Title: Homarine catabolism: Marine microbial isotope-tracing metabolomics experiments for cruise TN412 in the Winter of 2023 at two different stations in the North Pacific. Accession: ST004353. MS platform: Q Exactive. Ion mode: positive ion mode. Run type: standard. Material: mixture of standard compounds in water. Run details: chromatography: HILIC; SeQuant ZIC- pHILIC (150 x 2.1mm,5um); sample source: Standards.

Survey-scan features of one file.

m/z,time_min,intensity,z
112.087,2.37,2.3e5,-
268.104,2.37,2.1e5,-
177.040,2.37,9.6e4,-
230.248,2.37,7.6e4,-
127.073,2.37,5.9e4,-
509.185,2.37,2.6e4,-
234.918,2.39,1.3e5,-
205.035,2.39,6.4e4,-
274.910,2.39,6.2e4,-
329.280,2.39,4.8e4,-
105.045,2.39,4.0e4,-
438.233,2.39,3.9e4,-
548.077,2.39,3.4e4,-
223.096,2.39,3.1e4,-
136.971,2.39,2.9e4,-
109.102,2.39,2.8e4,-
195.006,2.42,8.3e4,-
216.988,2.42,4.9e4,-
102.055,2.44,5.7e4,-
149.027,2.44,4.2e4,-
167.037,2.44,3.0e4,-
270.038,2.44,2.8e4,-
112.051,2.45,5.4e4,-
300.102,2.45,3.5e4,-
227.212,2.47,3.4e4,-
149.117,2.47,2.8e4,-
158.154,2.48,3.8e4,-
369.135,2.48,3.6e4,-
106.053,2.50,3.2e4,-
104.037,2.50,2.8e4,-
362.023,2.51,2.9e4,-
112.062,2.53,4.9e4,-
354.051,2.54,5.2e4,-
199.181,2.54,3.0e4,-
79.022,2.57,6.1e4,-
89.108,2.57,2.5e4,-
105.045,2.59,4.0e4,-
708.511,2.59,2.7e4,-
140.082,2.60,1.9e5,-
137.082,2.60,1.1e5,-
128.082,2.60,1.1e5,-
102.067,2.60,1.0e5,-
151.098,2.60,8.4e4,-
101.060,2.60,5.9e4,-
156.077,2.60,5.9e4,-
155.093,2.60,5.6e4,-
138.103,2.60,5.4e4,-
141.077,2.60,5.1e4,-
142.098,2.60,4.7e4,-
126.103,2.60,4.6e4,-
163.098,2.60,4.0e4,-
153.077,2.60,3.3e4,-
143.082,2.60,3.2e4,-
73.040,2.60,3.2e4,-
99.067,2.60,3.0e4,-
98.060,2.60,2.6e4,-
90.092,2.62,1.1e5,-
179.093,2.62,3.3e4,-
91.051,2.62,3.0e4,-
115.087,2.63,5.2e4,-
100.051,2.63,3.5e4,-
420.145,2.67,2.9e4,-
369.135,2.68,3.6e4,-
62.982,2.70,2.3e5,-
157.097,2.70,3.6e4,-
123.067,2.70,3.0e4,-
163.075,2.70,2.8e4,-
226.053,2.70,2.7e4,-
113.109,2.71,2.0e5,-
112.421,2.71,4.5e4,-
384.358,2.73,3.8e4,-
191.092,2.76,1.0e5,-
215.087,2.76,2.5e4,-
105.055,2.77,2.3e5,-
190.079,2.77,3.8e4,-
114.113,2.77,2.5e4,-
353.936,2.79,8.0e4,-
112.051,2.79,4.3e4,-
164.136,2.79,3.2e4,-
392.287,2.79,2.9e4,-
234.185,2.79,2.8e4,-
107.967,2.79,2.5e4,-
146.980,2.80,1.2e5,-
235.055,2.80,9.0e4,-
355.934,2.80,5.2e4,-
105.045,2.80,4.8e4,-
81.034,2.82,2.5e4,-
108.081,2.83,3.0e4,-
112.421,2.85,5.0e4,-
94.546,2.85,4.3e4,-
107.061,2.87,2.6e4,-
85.077,2.88,1.8e5,-
189.011,2.88,3.0e4,-
297.041,2.88,2.9e4,-
136.971,2.88,2.7e4,-
227.212,2.88,2.6e4,-
95.044,2.90,7.1e4,-
250.051,2.90,3.8e4,-
216.988,2.90,2.9e4,-
230.140,2.90,2.6e4,-
